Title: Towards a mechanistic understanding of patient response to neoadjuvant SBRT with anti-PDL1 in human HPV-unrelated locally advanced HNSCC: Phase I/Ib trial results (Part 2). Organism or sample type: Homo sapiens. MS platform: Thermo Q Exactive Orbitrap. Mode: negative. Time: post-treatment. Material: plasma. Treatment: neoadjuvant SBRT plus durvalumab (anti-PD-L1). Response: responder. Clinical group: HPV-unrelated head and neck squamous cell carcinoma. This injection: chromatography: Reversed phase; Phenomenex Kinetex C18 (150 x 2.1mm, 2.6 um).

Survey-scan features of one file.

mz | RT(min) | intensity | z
165.931 | 0.52 | 7.1e3 | -
197.903 | 0.52 | 7.0e3 | -
132.943 | 0.52 | 6.9e3 | -
196.905 | 0.52 | 5.7e3 | -
89.924 | 0.53 | 1.0e4 | -
280.526 | 0.54 | 8.8e4 | -
324.499 | 0.54 | 8.4e4 | -
280.027 | 0.54 | 5.9e4 | -
345.995 | 0.54 | 1.5e5 | 2
661.075 | 0.54 | 6.5e4 | -
100.932 | 0.54 | 2.8e4 | -
171.498 | 0.55 | 1.4e5 | -
303.002 | 0.55 | 9.6e4 | -
697.010 | 0.55 | 9.4e4 | -
173.998 | 0.55 | 1.3e5 | -
637.090 | 0.55 | 1.1e5 | -
229.984 | 0.55 | 6.2e4 | -
380.999 | 0.55 | 5.6e4 | -
969.130 | 0.56 | 1.5e5 | -
304.000 | 0.56 | 1.1e5 | -
87.030 | 0.56 | 8.5e4 | -
230.981 | 0.56 | 7.7e4 | -
140.001 | 0.56 | 3.7e4 | -
305.062 | 0.56 | 1.6e5 | -
353.996 | 0.56 | 1.3e5 | -
253.076 | 0.56 | 1.2e5 | -
158.938 | 0.56 | 8.4e4 | -
953.161 | 0.57 | 1.6e5 | -
226.974 | 0.57 | 1.1e5 | -
290.100 | 0.59 | 1.2e5 | -
87.030 | 0.59 | 1.7e5 | -
898.237 | 0.59 | 1.4e5 | -
72.896 | 0.59 | 1.4e5 | -
172.024 | 0.59 | 9.2e4 | -
270.053 | 0.60 | 1.7e5 | -
172.008 | 0.60 | 1.3e5 | -
140.001 | 0.60 | 1.4e5 | -
116.536 | 0.60 | 1.2e5 | -
214.003 | 0.61 | 1.5e5 | -
239.034 | 0.61 | 1.1e5 | -
115.002 | 0.61 | 8.9e4 | -
636.085 | 0.61 | 1.7e5 | -
462.067 | 0.62 | 1.2e5 | -
100.003 | 0.62 | 1.1e5 | -
65.997 | 0.62 | 4.6e4 | -
368.059 | 0.62 | 1.2e5 | -
112.039 | 0.63 | 1.3e5 | -
171.040 | 0.63 | 1.0e5 | -
136.050 | 0.63 | 1.6e5 | -
102.018 | 0.63 | 1.3e5 | -
260.998 | 0.64 | 1.3e5 | -
84.008 | 0.64 | 1.3e5 | -
108.019 | 0.64 | 1.2e5 | -
250.860 | 0.65 | 1.6e5 | -
125.034 | 0.65 | 1.4e5 | -
248.863 | 0.65 | 1.2e5 | -
137.034 | 0.65 | 8.0e4 | -
254.944 | 0.65 | 1.6e5 | -
174.087 | 0.66 | 1.8e5 | -
526.988 | 0.66 | 1.7e5 | -
542.962 | 0.66 | 1.5e5 | -
528.946 | 0.66 | 1.4e5 | -
142.011 | 0.66 | 1.3e5 | -
380.953 | 0.66 | 1.2e5 | -
271.006 | 0.66 | 1.2e5 | -
260.975 | 0.66 | 1.1e5 | -
610.949 | 0.66 | 9.5e4 | -
246.960 | 0.66 | 9.0e4 | -
133.049 | 0.66 | 8.9e4 | -
295.052 | 0.66 | 8.6e4 | -
462.956 | 0.66 | 8.3e4 | -
402.037 | 0.66 | 8.2e4 | -
514.930 | 0.66 | 6.9e4 | -
282.057 | 0.66 | 6.6e4 | -
277.033 | 0.67 | 1.8e5 | -
91.029 | 0.67 | 1.7e5 | -
99.007 | 0.67 | 1.5e5 | -
268.104 | 0.67 | 1.4e5 | -
309.068 | 0.67 | 1.4e5 | -
403.083 | 0.67 | 1.3e5 | -
633.035 | 0.67 | 1.2e5 | -
320.034 | 0.67 | 1.2e5 | -
337.054 | 0.67 | 1.1e5 | -
252.046 | 0.67 | 1.1e5 | -
124.000 | 0.67 | 9.2e4 | -
357.029 | 0.67 | 9.2e4 | -
83.012 | 0.67 | 8.3e4 | -
353.009 | 0.67 | 7.8e4 | -
298.807 | 0.67 | 7.3e4 | -
619.020 | 0.67 | 1.7e5 | -
102.055 | 0.67 | 1.5e5 | -
151.060 | 0.67 | 1.5e5 | -
253.809 | 0.67 | 8.8e4 | -
701.023 | 0.67 | 8.1e4 | -
293.049 | 0.67 | 6.2e4 | -
360.065 | 0.68 | 1.5e5 | -
73.028 | 0.68 | 1.4e5 | -
236.065 | 0.68 | 1.3e5 | -
346.049 | 0.68 | 1.2e5 | -
144.065 | 0.68 | 1.1e5 | -
142.050 | 0.68 | 8.8e4 | -
120.011 | 0.68 | 8.7e4 | -
100.039 | 0.68 | 7.1e4 | -
166.007 | 0.68 | 5.3e4 | -
310.151 | 0.68 | 1.8e5 | -
248.054 | 0.68 | 1.7e5 | -
165.004 | 0.68 | 1.5e5 | -
194.045 | 0.68 | 1.4e5 | -
187.097 | 0.68 | 1.4e5 | -
199.058 | 0.68 | 1.4e5 | -
204.981 | 0.68 | 1.3e5 | -
203.001 | 0.68 | 1.3e5 | -
188.002 | 0.68 | 1.2e5 | -
168.077 | 0.68 | 1.1e5 | -
151.039 | 0.68 | 1.0e5 | -
416.053 | 0.68 | 8.7e4 | -
267.109 | 0.68 | 7.8e4 | -
512.071 | 0.68 | 7.7e4 | -
147.065 | 0.68 | 7.2e4 | -
232.059 | 0.69 | 1.7e5 | -
430.068 | 0.69 | 1.4e5 | -
230.046 | 0.69 | 1.4e5 | -
376.096 | 0.69 | 1.3e5 | -
378.055 | 0.69 | 1.2e5 | -
334.050 | 0.69 | 1.1e5 | -
526.086 | 0.69 | 9.0e4 | -
228.064 | 0.69 | 8.0e4 | -
458.099 | 0.69 | 7.9e4 | -
364.039 | 0.69 | 7.6e4 | -
446.042 | 0.69 | 7.3e4 | -
216.031 | 0.69 | 6.7e4 | -
147.044 | 0.69 | 6.4e4 | -
528.045 | 0.69 | 5.5e4 | -
211.083 | 0.69 | 5.3e4 | -
82.002 | 0.69 | 3.5e4 | -
100.932 | 0.69 | 8.0e4 | -
130.943 | 0.69 | 7.0e4 | -
649.009 | 0.70 | 1.5e5 | -
716.997 | 0.70 | 1.3e5 | 1
666.942 | 0.70 | 4.8e4 | -
540.974 | 0.70 | 3.9e4 | -
814.973 | 0.70 | 3.9e4 | -
746.986 | 0.70 | 3.7e4 | -
488.959 | 0.70 | 3.6e4 | -
626.922 | 0.70 | 3.3e4 | -
472.946 | 0.71 | 1.8e5 | -
636.952 | 0.71 | 1.6e5 | 1
605.004 | 0.71 | 1.6e5 | -
702.981 | 0.71 | 1.6e5 | -
500.977 | 0.71 | 1.6e5 | -
650.968 | 0.71 | 1.5e5 | -
322.955 | 0.71 | 1.4e5 | -
336.971 | 0.71 | 1.3e5 | -
718.955 | 0.71 | 1.2e5 | -
582.980 | 0.71 | 1.2e5 | -
732.971 | 0.71 | 9.5e4 | -
456.017 | 0.71 | 8.8e4 | -
227.101 | 0.71 | 8.7e4 | -
687.007 | 0.71 | 8.5e4 | -
664.983 | 0.71 | 7.9e4 | -
375.972 | 0.71 | 7.5e4 | -
731.012 | 0.71 | 6.2e4 | -
285.086 | 0.71 | 6.2e4 | -
800.959 | 0.71 | 6.2e4 | -
538.020 | 0.71 | 5.6e4 | -
584.939 | 0.71 | 5.5e4 | -
652.926 | 0.71 | 5.4e4 | -
308.979 | 0.71 | 5.4e4 | -
502.935 | 0.71 | 5.2e4 | -
734.929 | 0.71 | 5.2e4 | -
271.070 | 0.71 | 5.2e4 | -
799.000 | 0.71 | 4.9e4 | -
498.957 | 0.71 | 4.8e4 | -
145.539 | 0.71 | 4.6e4 | -
286.997 | 0.71 | 4.5e4 | -
150.066 | 0.71 | 4.0e4 | -
638.910 | 0.71 | 3.4e4 | -
530.904 | 0.71 | 3.4e4 | -
816.932 | 0.71 | 3.3e4 | -
254.944 | 0.71 | 3.1e4 | -
462.917 | 0.71 | 3.1e4 | -
692.952 | 0.71 | 3.1e4 | -
420.972 | 0.71 | 3.0e4 | -
678.936 | 0.71 | 3.0e4 | -
488.920 | 0.71 | 3.0e4 | -
556.947 | 0.71 | 3.0e4 | -
298.931 | 0.71 | 2.9e4 | -
352.921 | 0.71 | 2.9e4 | -
580.959 | 0.71 | 2.8e4 | -
769.010 | 0.71 | 2.7e4 | -
377.092 | 0.71 | 2.6e4 | -
420.932 | 0.71 | 2.5e4 | -
664.921 | 0.71 | 2.4e4 | -
540.933 | 0.71 | 1.3e5 | -
114.988 | 0.71 | 5.1e4 | -
113.992 | 0.71 | 4.7e4 | -
500.915 | 0.71 | 3.7e4 | -
866.986 | 0.71 | 3.2e4 | -
868.944 | 0.71 | 3.0e4 | -
294.924 | 0.71 | 3.0e4 | -
802.915 | 0.71 | 2.5e4 | -
474.944 | 0.71 | 2.5e4 | -
576.973 | 0.72 | 6.8e4 | -
418.912 | 0.72 | 3.2e4 | -
295.089 | 0.72 | 3.0e4 | -
132.056 | 0.72 | 3.0e4 | -
509.988 | 0.72 | 2.6e4 | -
484.941 | 0.72 | 2.4e4 | -
740.978 | 0.72 | 2.3e4 | -
213.085 | 0.72 | 1.5e5 | -
210.962 | 0.72 | 1.1e5 | -
526.917 | 0.72 | 8.4e4 | -
539.978 | 0.72 | 7.3e4 | -
308.940 | 0.72 | 5.8e4 | -
786.942 | 0.72 | 5.3e4 | -
570.922 | 0.72 | 5.1e4 | -
376.966 | 0.72 | 4.8e4 | -
268.942 | 0.72 | 4.8e4 | -
658.977 | 0.72 | 4.6e4 | -
772.927 | 0.72 | 4.4e4 | -
621.981 | 0.72 | 3.8e4 | -
268.921 | 0.72 | 3.6e4 | -
644.960 | 0.72 | 2.8e4 | -
624.895 | 0.72 | 2.7e4 | -
840.912 | 0.72 | 2.6e4 | -
680.895 | 0.72 | 2.4e4 | -
516.927 | 0.72 | 2.2e4 | -
694.910 | 0.72 | 2.1e4 | -
390.943 | 0.73 | 1.5e5 | -
412.967 | 0.73 | 1.4e5 | -
510.943 | 0.73 | 1.4e5 | -
592.947 | 0.73 | 1.2e5 | -
688.966 | 0.73 | 1.2e5 | 1
494.969 | 0.73 | 1.2e5 | -
704.939 | 0.73 | 8.6e4 | -
376.927 | 0.73 | 7.8e4 | -
770.969 | 0.73 | 6.4e4 | -
784.983 | 0.73 | 5.2e4 | -
756.954 | 0.73 | 4.9e4 | -
720.913 | 0.73 | 3.9e4 | -
748.945 | 0.73 | 3.1e4 | -
562.957 | 0.73 | 3.1e4 | -
703.984 | 0.73 | 3.0e4 | -
582.918 | 0.73 | 3.0e4 | -
838.956 | 0.73 | 2.6e4 | -
363.076 | 0.73 | 2.4e4 | -
606.962 | 0.73 | 1.8e5 | 1
590.988 | 0.73 | 1.2e5 | -
428.940 | 0.73 | 1.2e5 | -
622.937 | 0.73 | 1.1e5 | -
672.992 | 0.73 | 8.6e4 | -
608.921 | 0.73 | 7.4e4 | -
674.950 | 0.73 | 7.0e4 | -
690.924 | 0.73 | 7.0e4 | -
444.914 | 0.73 | 4.7e4 | -
556.907 | 0.73 | 3.7e4 | -
676.909 | 0.73 | 3.7e4 | -
594.905 | 0.73 | 3.5e4 | -
742.938 | 0.73 | 3.0e4 | -
706.898 | 0.73 | 3.0e4 | -
336.909 | 0.73 | 2.8e4 | -
622.978 | 0.73 | 2.7e4 | -
854.929 | 0.73 | 2.6e4 | -
542.931 | 0.73 | 2.1e4 | -
406.916 | 0.73 | 2.0e4 | -
458.930 | 0.74 | 9.6e4 | -
496.928 | 0.74 | 6.2e4 | -
578.931 | 0.74 | 5.8e4 | -
660.935 | 0.74 | 4.9e4 | -
480.953 | 0.74 | 4.8e4 | -
758.912 | 0.74 | 3.3e4 | -
430.899 | 0.75 | 2.0e4 | -
564.915 | 0.75 | 2.6e4 | -
322.931 | 0.75 | 1.8e4 | -
346.937 | 0.76 | 1.3e5 | -
316.948 | 0.76 | 1.1e5 | -
264.934 | 0.76 | 1.0e5 | -
199.069 | 0.76 | 7.8e4 | -
398.951 | 0.76 | 5.5e4 | -
414.925 | 0.76 | 5.3e4 | -
362.911 | 0.76 | 3.9e4 | -
482.912 | 0.76 | 3.3e4 | -
512.901 | 0.76 | 3.2e4 | -
306.919 | 0.76 | 2.0e4 | -
542.891 | 0.76 | 1.9e4 | -
280.947 | 0.76 | 1.4e4 | -
331.000 | 0.77 | 1.1e5 | -
346.974 | 0.77 | 8.4e4 | -
345.015 | 0.77 | 6.1e4 | -
398.987 | 0.77 | 5.2e4 | -
238.931 | 0.77 | 4.9e4 | -
332.922 | 0.77 | 4.7e4 | -
428.976 | 0.77 | 4.5e4 | -
360.989 | 0.77 | 4.3e4 | -
413.003 | 0.77 | 4.0e4 | -
396.972 | 0.77 | 3.4e4 | -
562.935 | 0.77 | 3.1e4 | -
430.935 | 0.77 | 2.9e4 | -
466.938 | 0.77 | 2.2e4 | -
496.963 | 0.77 | 2.0e4 | -
494.948 | 0.77 | 2.0e4 | -
442.991 | 0.77 | 1.9e4 | -
564.894 | 0.77 | 1.8e4 | -
427.018 | 0.77 | 1.8e4 | -
578.909 | 0.77 | 1.5e4 | -
336.930 | 0.77 | 1.3e4 | -
616.908 | 0.77 | 2.0e4 | -
248.997 | 0.78 | 1.4e5 | -
316.984 | 0.78 | 1.3e5 | -
196.946 | 0.78 | 5.6e4 | -
414.961 | 0.78 | 4.9e4 | -
278.986 | 0.78 | 4.6e4 | -
196.983 | 0.78 | 4.4e4 | -
384.972 | 0.78 | 4.3e4 | -
534.904 | 0.78 | 3.4e4 | -
480.933 | 0.78 | 3.2e4 | -
412.946 | 0.78 | 3.2e4 | -
362.949 | 0.78 | 2.8e4 | -
482.948 | 0.78 | 2.6e4 | -
550.878 | 0.78 | 2.4e4 | -
532.946 | 0.78 | 2.3e4 | -
496.906 | 0.78 | 2.1e4 | -
224.952 | 0.78 | 2.0e4 | -
518.931 | 0.78 | 1.9e4 | -
328.984 | 0.78 | 1.9e4 | -
189.016 | 0.78 | 1.8e4 | -
192.926 | 0.78 | 1.7e4 | -
602.893 | 0.78 | 1.7e4 | -
234.981 | 0.79 | 1.6e5 | -
220.965 | 0.79 | 1.5e5 | -
302.969 | 0.79 | 1.3e5 | -
300.953 | 0.79 | 1.3e5 | -
332.958 | 0.79 | 9.9e4 | -
316.927 | 0.79 | 9.6e4 | -
318.942 | 0.79 | 8.8e4 | -
288.953 | 0.79 | 8.5e4 | -
187.097 | 0.79 | 8.0e4 | -
384.914 | 0.79 | 7.7e4 | -
368.940 | 0.79 | 7.7e4 | -
246.981 | 0.79 | 6.6e4 | -
250.955 | 0.79 | 6.5e4 | -
354.925 | 0.79 | 6.4e4 | -
236.939 | 0.79 | 6.3e4 | -
314.969 | 0.79 | 6.1e4 | -
264.971 | 0.79 | 5.8e4 | -
142.995 | 0.79 | 5.6e4 | -
304.927 | 0.79 | 5.5e4 | -
330.943 | 0.79 | 5.4e4 | -
400.946 | 0.79 | 5.4e4 | -
398.930 | 0.79 | 5.3e4 | -
382.956 | 0.79 | 5.2e4 | -
452.902 | 0.79 | 5.0e4 | -
386.930 | 0.79 | 4.8e4 | -
262.955 | 0.79 | 4.4e4 | -
254.926 | 0.79 | 4.4e4 | -
370.956 | 0.79 | 4.3e4 | -
466.917 | 0.79 | 4.2e4 | -
348.932 | 0.79 | 3.8e4 | -
170.943 | 0.79 | 3.6e4 | -
130.956 | 0.79 | 3.3e4 | -
436.928 | 0.79 | 3.1e4 | -
292.940 | 0.79 | 3.1e4 | -
334.916 | 0.79 | 3.1e4 | -
270.900 | 0.79 | 3.0e4 | -
210.936 | 0.79 | 2.9e4 | -
400.888 | 0.79 | 2.9e4 | -
438.886 | 0.79 | 2.8e4 | -
182.031 | 0.79 | 2.8e4 | -
482.891 | 0.79 | 2.8e4 | -
424.907 | 0.79 | 2.7e4 | -
468.876 | 0.79 | 2.7e4 | -
536.863 | 0.79 | 2.7e4 | -
450.943 | 0.79 | 2.7e4 | -
416.919 | 0.79 | 2.6e4 | -
454.860 | 0.79 | 2.5e4 | -
284.916 | 0.79 | 2.3e4 | -
408.933 | 0.79 | 2.3e4 | -
344.895 | 0.79 | 2.3e4 | -
158.969 | 0.79 | 2.2e4 | -
394.917 | 0.79 | 2.2e4 | -
290.924 | 0.79 | 1.9e4 | -
308.914 | 0.79 | 1.8e4 | -
246.960 | 0.79 | 1.7e4 | -
344.958 | 0.79 | 1.7e4 | -
120.926 | 0.79 | 1.6e4 | -
146.982 | 0.79 | 1.4e4 | -
160.060 | 0.79 | 1.3e4 | -
286.937 | 0.79 | 1.4e5 | -
302.911 | 0.79 | 1.2e5 | -
128.979 | 0.79 | 8.8e4 | -
168.951 | 0.79 | 7.1e4 | -
182.967 | 0.79 | 6.8e4 | -
370.899 | 0.79 | 5.5e4 | -
276.908 | 0.79 | 4.3e4 | -
326.930 | 0.79 | 4.2e4 | -
332.901 | 0.79 | 4.0e4 | -
340.945 | 0.79 | 3.8e4 | -
356.919 | 0.79 | 3.5e4 | -
292.882 | 0.79 | 3.3e4 | -
386.873 | 0.79 | 2.9e4 | -
